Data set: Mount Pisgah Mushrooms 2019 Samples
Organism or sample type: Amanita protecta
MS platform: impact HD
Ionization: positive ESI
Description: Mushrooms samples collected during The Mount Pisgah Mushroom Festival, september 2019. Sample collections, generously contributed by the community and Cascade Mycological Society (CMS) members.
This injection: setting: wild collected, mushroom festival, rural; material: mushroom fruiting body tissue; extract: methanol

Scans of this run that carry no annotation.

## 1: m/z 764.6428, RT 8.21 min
101.0414 16
144.0756 23
163.9857 30
236.1342 99
237.1355 30
480.3620 53
481.3674 26
482.3886 13
484.3996 36
498.3771 143
499.3788 102
500.3867 57
501.3961 17
502.4081 224
503.4089 103
504.4171 15
578.5146 13
603.5311 15
604.5422 17
625.5088 15
626.5098 16
639.4999 134
640.4924 55
723.4926 17
761.4465 15
761.6158 231
762.6142 100
764.6421 999

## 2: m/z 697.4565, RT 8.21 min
80.9153 330
82.9132 116
104.0782 47
109.0724 32
149.1097 39
236.1313 59
263.2222 32
339.2837 55
454.3540 38
460.3563 156
472.3556 95
563.3877 31
575.5001 122
576.5056 56
597.4866 203
598.4843 132
599.5011 34
601.5162 79
602.5219 35
603.5241 49
639.4937 999
640.5008 519
641.5046 102
695.3713 52
695.4619 108
695.5536 46
695.6266 51
697.4506 40

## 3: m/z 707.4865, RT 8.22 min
90.9460 49
236.1339 57
325.2007 35
428.3333 30
446.3429 209
447.3471 68
472.3648 69
474.3722 32
480.3669 52
481.3640 32
495.2617 75
496.2692 36
498.3770 65
551.3293 119
552.3364 47
607.3942 164
608.3941 47
639.4952 999
640.4990 517
641.5052 109
663.4518 62
664.4621 42
705.5533 32

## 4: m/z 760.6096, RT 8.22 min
144.0797 27
179.0841 24
184.0531 140
236.1321 186
237.1409 24
480.3598 132
481.3712 30
484.3970 76
498.3762 710
499.3789 187
500.3881 77
502.4091 251
503.4096 74
575.5046 87
576.4968 27
601.5165 32
602.5209 38
603.5338 41
639.4976 291
640.4919 78
641.5018 42
670.5114 36
673.4664 25
673.5349 25
757.5790 25
757.6353 25
758.6029 30
760.6102 999

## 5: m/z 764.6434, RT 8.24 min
101.0408 29
109.0724 15
144.0736 13
148.9547 18
163.9878 37
236.1316 92
237.1362 24
480.3682 32
481.3641 24
482.3781 15
484.3938 41
498.3755 142
499.3793 98
500.3876 58
502.4065 271
503.4089 87
504.4124 21
603.5323 34
604.5387 15
625.5259 31
639.4982 187
640.5020 72
708.5706 14
760.6100 30
761.4498 20
761.6156 258
762.6212 97
764.6427 999

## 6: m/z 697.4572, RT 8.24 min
80.9157 350
82.9126 68
236.1329 62
460.3638 112
461.3562 50
472.3533 63
575.5001 76
576.5056 31
577.5283 42
597.4849 100
598.4896 31
599.5008 40
601.5161 46
639.4952 999
640.5012 361
641.4978 76
695.3273 39
695.4676 67

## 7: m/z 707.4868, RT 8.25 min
236.1323 72
446.3422 126
472.3627 42
495.2600 40
498.3758 57
551.3282 61
607.3943 36
639.4955 999
640.4996 504
641.5027 104
663.4532 51

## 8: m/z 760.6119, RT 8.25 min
95.0571 30
101.0424 26
145.0807 20
162.0943 24
184.0532 58
200.1105 19
236.1331 179
237.1343 23
480.3645 142
481.3654 33
484.3960 37
498.3769 627
499.3821 147
500.3840 52
501.3916 19
502.4067 246
503.4128 68
575.5014 37
576.5104 31
577.5104 21
601.5159 40
603.5296 37
639.4980 245
640.4968 90
641.5034 29
757.6606 27
758.6948 22
760.6121 999

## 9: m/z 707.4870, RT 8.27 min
236.1344 43
446.3426 161
447.3430 41
472.3609 46
495.2642 57
498.3728 78
607.3908 64
639.4966 999
640.5005 488
641.5060 90
663.4470 35

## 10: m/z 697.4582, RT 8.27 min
80.9165 223
82.9125 121
120.9369 38
236.1325 65
239.2196 31
337.2610 31
460.3650 160
461.3808 38
472.3647 105
575.5056 51
597.4908 55
639.4961 999
640.4996 380
641.5048 63
695.4628 40

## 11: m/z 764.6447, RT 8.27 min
101.0419 16
144.0765 13
163.9855 41
175.0137 24
236.1342 116
480.3633 47
481.3665 49
482.3728 18
484.3984 48
485.3952 16
498.3758 147
499.3788 87
500.3882 71
501.3916 19
502.4072 241
503.4097 53
576.5104 14
603.5381 32
604.5304 15
625.5159 18
639.4971 195
640.5009 75
708.5901 13
723.4990 18
760.6172 23
761.6162 240
762.6159 72
764.6451 999

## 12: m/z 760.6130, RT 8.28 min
142.9258 17
144.0797 34
162.0889 26
184.0526 109
221.1049 21
236.1311 162
338.2682 17
480.3662 115
481.3757 26
484.3968 32
498.3769 567
499.3813 144
500.3853 74
501.3957 34
502.4084 298
503.4088 69
575.5023 36
576.5038 18
601.5312 53
603.5314 39
639.4983 295
640.4982 109
641.5015 36
673.5428 25
757.5869 29
757.6426 39
758.5851 28
760.6105 999

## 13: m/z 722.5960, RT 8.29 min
95.0558 20
120.9380 35
236.1339 105
237.1309 23
442.3481 75
460.3598 353
461.3642 112
480.3614 41
498.3761 129
499.3764 48
563.3273 25
601.5140 54
602.5172 19
603.5334 70
604.5350 37
620.3975 23
622.4871 20
623.4987 100
624.5046 20
625.5150 94
626.5095 21
639.4946 95
640.4999 39
675.4589 28
685.4397 48
719.4644 30
720.5919 19
722.5966 999

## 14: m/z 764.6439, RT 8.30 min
101.0398 29
120.9398 30
123.0158 14
144.0799 17
163.9861 31
236.1323 126
480.3636 42
481.3647 19
482.3761 39
484.3934 31
498.3759 169
499.3803 106
500.3877 77
501.3976 25
502.4078 228
503.4077 73
603.5331 33
604.5425 20
625.5181 22
639.4956 160
640.4974 42
709.5820 14
723.4895 17
724.4977 15
761.4567 16
761.6161 262
762.6223 113
764.6438 999

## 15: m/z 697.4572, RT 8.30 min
80.9154 290
82.9145 42
120.9387 38
181.0620 35
236.1332 40
255.1040 48
337.1551 32
337.2619 64
442.3419 52
460.3585 144
575.4987 153
597.4911 76
598.4944 67
599.4888 32
639.4982 999
640.5009 638
641.5049 92
695.4222 31
695.4666 68
695.5977 48

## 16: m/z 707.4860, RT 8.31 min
236.1347 139
337.2625 49
428.3307 50
439.2004 37
446.3430 269
447.3466 67
472.3591 68
495.2613 154
496.2659 42
498.3757 106
499.3750 33
551.3286 192
552.3288 82
607.3922 193
608.4021 81
639.4967 999
640.5018 492
641.5056 104
663.4588 145
664.4538 53
704.5904 37

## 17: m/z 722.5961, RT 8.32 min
120.9381 36
144.0780 17
236.1326 152
265.2390 18
442.3498 49
443.3556 18
460.3590 378
461.3609 86
480.3650 50
498.3784 119
499.3723 37
564.3356 19
601.5187 51
602.5189 25
603.5326 69
604.5378 45
619.3943 17
620.3917 17
623.4993 50
624.5063 21
625.5148 53
626.5194 31
639.4951 76
640.4989 56
675.4619 18
685.4387 67
686.4422 29
722.5948 999

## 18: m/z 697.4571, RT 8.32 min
80.9159 264
82.9128 130
120.9377 31
236.1332 62
337.2674 41
460.3591 145
461.3628 33
472.3504 64
575.5038 44
597.4828 58
598.4917 32
601.5076 58
639.4973 999
640.5022 496
641.4995 92
695.4642 56
697.4505 65

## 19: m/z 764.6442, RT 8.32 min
101.0411 45
144.0789 16
162.0889 19
163.9873 53
236.1340 96
337.2580 12
480.3628 40
481.3664 30
482.3773 13
484.3994 32
498.3749 158
499.3824 88
500.3900 71
501.3963 12
502.4071 239
503.4101 69
577.5115 15
603.5342 28
604.5304 13
625.5163 25
639.4965 228
640.4966 60
641.5085 19
708.5863 17
723.5004 12
761.6158 197
762.6185 90
764.6440 999

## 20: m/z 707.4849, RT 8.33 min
236.1320 62
428.3288 32
446.3417 206
447.3478 47
472.3615 51
480.3624 37
495.2609 81
498.3749 67
551.3271 138
552.3307 52
607.3895 100
608.3947 43
639.4958 999
640.4998 468
641.5016 116
663.4554 106

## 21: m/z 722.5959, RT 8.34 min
120.9397 25
144.0777 25
236.1325 165
442.3492 45
443.3527 19
460.3580 332
461.3615 116
462.3674 18
480.3642 30
498.3752 126
499.3782 35
599.5035 15
601.5150 68
603.5348 45
604.5435 30
621.4901 17
623.4985 66
624.5032 17
625.5164 63
626.5187 21
639.4962 89
640.4978 47
685.4359 82
686.4439 15
719.4621 27
720.5914 15
720.6292 19
722.5957 999

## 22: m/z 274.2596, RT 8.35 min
88.0440 73
102.0628 73
105.0396 31
106.0559 53
155.0582 34
205.0439 34
212.2178 34
230.1208 68
230.2284 67
231.1097 30
232.1886 29
254.2305 60
256.2491 198
274.2596 999

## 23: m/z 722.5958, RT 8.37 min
120.9393 42
236.1326 162
442.3478 40
460.3584 430
461.3647 112
462.3579 27
480.3662 45
495.2663 23
498.3734 167
499.3809 44
599.4991 25
601.5137 75
602.5161 37
603.5347 89
604.5334 38
607.3890 26
621.4909 30
622.4821 18
623.5002 100
624.5060 23
625.5204 90
626.5144 20
639.5063 20
685.4389 124
686.4385 47
719.4585 25
720.4550 18
722.5954 999

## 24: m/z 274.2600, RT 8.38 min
70.0318 28
88.0447 110
102.0629 106
106.0577 94
146.0735 29
205.0810 37
212.2165 27
217.0671 25
218.0928 27
230.2323 33
254.2308 32
256.2483 210
257.2540 32
272.1327 33
274.2605 999

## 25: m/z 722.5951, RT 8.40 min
120.9399 44
144.0779 30
236.1329 148
442.3473 55
443.3506 28
460.3584 433
461.3618 118
462.3613 36
480.3654 72
495.2628 37
498.3748 137
499.3828 44
500.3856 21
551.3258 53
601.5137 61
602.5175 24
603.5340 77
604.5328 42
607.3949 34
623.5003 32
624.5060 27
625.5157 65
626.5208 38
663.4606 27
685.4398 359
686.4402 114
719.4482 21
722.5953 999

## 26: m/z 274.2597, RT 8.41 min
88.0441 68
102.0621 55
106.0561 187
133.9050 36
141.0446 28
218.0976 29
230.2360 30
233.1168 40
254.2318 53
256.2473 170
257.2511 68
274.2600 999

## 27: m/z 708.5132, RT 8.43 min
236.1319 61
439.1982 159
440.1994 46
446.3426 114
447.3465 57
472.3605 45
495.2626 802
496.2665 298
497.2754 51
498.3744 61
551.3265 971
552.3314 344
553.3336 79
607.3907 999
608.3928 422
609.3949 92
663.4536 813
664.4568 375
665.4630 135

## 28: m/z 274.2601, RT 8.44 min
88.0444 77
89.0479 37
91.0245 39
105.0418 50
106.0565 135
135.0905 34
175.0977 33
178.0516 30
191.0641 59
204.0925 39
230.1221 94
230.2304 44
254.2355 43
256.2473 252
274.2595 999

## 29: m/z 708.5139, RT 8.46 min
236.1324 32
439.1975 122
440.2003 44
446.3430 81
472.3594 35
495.2625 849
496.2662 309
497.2739 39
498.3724 46
551.3262 922
552.3304 396
553.3366 57
607.3909 999
608.3936 446
609.3958 85
663.4543 789
664.4585 402
665.4618 92

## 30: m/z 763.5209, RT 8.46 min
97.0443 31
101.0412 999
102.0436 45
104.0416 36
104.0763 159
163.9843 55
184.0482 36
236.1332 154
480.3709 75
481.3684 39
484.3968 48
498.3747 534
499.3788 216
500.3899 45
502.4099 333
503.4105 87
603.5264 60
625.5129 39
723.4944 38
760.6105 771
761.4551 38
761.6125 514
